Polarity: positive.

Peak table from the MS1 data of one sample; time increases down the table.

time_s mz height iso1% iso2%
39 139.968 1.2e1 - -
39 145.940 2.0e1 - -
41 146.170 4.4e1 - -
42 133.005 2.8e1 - -
42 186.958 1.8e1 - -
43 100.028 6.1e1 - -
43 453.908 5.0e1 - -
43 242.009 4.6e1 - -
43 152.042 3.8e1 - -
43 725.878 3.7e1 - -
43 172.071 3.6e1 - -
43 110.314 3.5e1 - -
43 724.871 3.5e1 - -
43 105.008 3.0e1 - -
43 115.994 2.9e1 - -
43 898.808 2.8e1 - -
43 567.849 2.8e1 - -
43 787.814 2.5e1 - -
43 570.844 1.7e1 - -
43 355.940 1.6e1 - -
43 869.839 5.4e1 - -
43 443.886 4.8e1 - -
43 585.904 4.5e1 - -
43 681.840 4.3e1 - -
43 298.952 4.0e1 - -
43 300.911 4.0e1 - -
43 784.828 3.9e1 - -
43 616.859 2.8e1 - -
43 149.957 2.6e1 - -
43 117.954 2.5e1 - -
43 156.017 2.0e1 - -
44 756.851 6.1e1 - -
44 556.871 5.5e1 - -
44 582.900 5.0e1 - -
44 727.862 5.0e1 - -
44 451.913 4.8e1 - -
44 615.869 4.6e1 - -
44 271.954 4.4e1 - -
44 301.906 4.3e1 - -
44 675.827 3.8e1 - -
44 872.827 3.5e1 - -
44 683.842 3.3e1 - -
44 899.806 3.1e1 - -
44 265.934 2.9e1 - -
44 984.822 2.6e1 - -
44 328.911 2.6e1 - -
44 484.858 2.1e1 - -
49 898.551 4.1e1 - -
51 120.070 5.5e1 - -
55 441.114 6.1e1 - -
55 337.094 5.8e1 - -
55 204.097 3.9e1 - -
56 364.072 5.6e1 - -
56 134.050 4.3e1 - -
56 576.098 3.4e1 - -
56 451.057 3.1e1 - -
56 115.044 3.0e1 - -
56 133.065 2.4e1 - -
56 673.187 6.1e1 - -
56 1067.351 4.3e1 - -
56 525.671 4.1e1 - -
56 432.186 3.3e1 - -
57 304.155 2.8e1 - -
57 805.192 4.9e1 - -
57 1239.231 3.1e1 - -
57 363.009 2.6e1 - -
58 500.127 1.3e1 - -
58 261.060 4.6e1 - -
58 210.948 2.8e1 - -
59 995.069 1.8e1 - -
59 105.114 1.6e1 - -
59 227.023 5.0e1 - -
59 169.017 3.9e1 - -
60 102.095 1.2e1 - -
60 219.036 2.1e1 - -
60 1202.234 1.7e1 - -
61 499.117 3.4e1 - -
61 219.032 1.8e1 - -
61 493.046 1.6e1 - -
61 514.133 1.2e1 - -
62 806.217 1.0e1 - -
62 805.202 2.8e1 - -
62 157.017 2.1e1 - -
62 860.150 1.8e1 - -
62 116.076 1.7e1 - -
63 561.063 1.1e1 - -
63 739.160 1.8e1 - -
63 215.020 1.1e1 - -
64 118.092 3.6e1 - -
64 455.119 3.4e1 - -
64 157.021 3.0e1 - -
64 679.046 8.1e0 - -
65 276.006 3.6e1 - -
65 231.002 3.0e1 - -
65 519.024 1.4e1 - -
65 141.969 1.1e1 - -
66 175.125 1.2e1 - -
66 501.020 9.1e0 - -
66 189.042 1.8e1 - -
67 189.044 1.9e1 - -
67 321.970 1.5e1 - -
68 333.974 9.6e0 - -
69 322.978 1.8e1 - -
69 110.018 1.0e1 - -
70 165.061 5.2e1 - -
70 230.999 2.9e1 - -
70 229.979 1.1e1 - -
71 139.046 1.8e1 - -
72 115.043 1.8e1 - -
72 113.967 1.4e1 - -
72 383.085 5.4e1 - -
72 123.051 4.5e1 - -
72 230.996 4.2e1 - -
72 127.045 2.3e1 - -
73 543.139 5.5e1 - -
73 141.961 2.6e1 - -
73 102.098 1.1e1 - -
73 365.115 5.3e1 - -
73 133.037 1.5e1 - -
73 589.085 1.2e1 - -
74 396.042 2.5e1 - -
74 397.059 1.3e1 - -
75 305.977 1.0e1 - -
75 143.038 1.9e1 - -
75 105.112 1.0e1 - -
76 139.007 3.4e1 - -
76 589.078 1.9e1 - -
76 175.030 1.0e1 - -
77 453.026 1.1e1 - -
77 145.060 1.0e1 - -
77 201.963 8.4e0 - -
77 230.999 3.0e1 - -
78 514.138 3.9e1 - -
78 141.966 3.1e1 - -
78 588.065 1.3e1 - -
79 543.142 2.6e1 - -
79 189.045 2.2e1 - -
79 460.214 5.0e1 - -
80 152.060 5.7e1 - -
80 261.060 2.9e1 - -
80 115.045 2.0e1 - -
80 325.119 1.0e1 - -
80 405.994 9.1e0 - -
80 589.070 2.3e1 - -
80 179.071 1.0e1 - -
80 423.984 9.1e0 - -
81 139.011 5.6e1 - -
82 111.013 1.4e1 - -
82 147.038 9.4e0 - -
83 114.974 8.1e0 - -
83 247.050 2.0e1 - -
83 113.967 1.8e1 - -
83 421.043 1.0e1 - -
83 246.986 9.1e0 - -
84 102.095 1.8e1 - -
84 128.960 1.3e1 - -
84 383.091 1.9e1 - -
84 155.009 1.4e1 - -
85 141.964 3.8e1 - -
85 151.067 1.8e1 - -
85 158.969 1.5e1 - -
86 335.071 1.1e1 - -
86 104.056 3.6e1 - -
86 128.952 8.1e0 - -
87 382.084 1.6e1 - -
87 166.065 1.5e1 - -
88 452.005 2.9e1 - -
88 115.038 1.8e1 - -
88 182.090 1.1e1 - -
88 113.032 3.6e1 - -
88 141.018 2.9e1 - -
88 364.066 1.3e1 - -
88 118.088 1.3e1 - -
89 175.125 1.2e1 - -
89 123.011 1.2e1 - -
89 222.069 3.5e1 - -
89 405.993 3.4e1 - -
89 461.981 1.7e1 - -
90 148.068 4.0e1 - -
90 227.025 3.9e1 - -
90 588.070 2.2e1 - -
90 461.993 1.0e1 - -
90 125.029 5.3e1 - -
90 247.140 3.9e1 - -
90 263.022 1.8e1 - -
91 147.036 4.9e1 - -
91 189.131 2.3e1 - -
91 175.029 4.8e1 - -
91 683.913 1.3e1 - -
91 682.936 1.2e1 - -
92 589.091 1.9e1 - -
94 130.056 4.2e1 - -
94 263.027 1.5e1 - -
95 348.084 2.8e1 - -
96 102.095 1.6e1 - -
96 245.004 1.1e1 - -
97 229.990 1.0e1 - -
97 256.142 2.3e1 - -
97 114.973 8.1e0 - -
100 124.052 1.7e1 - -
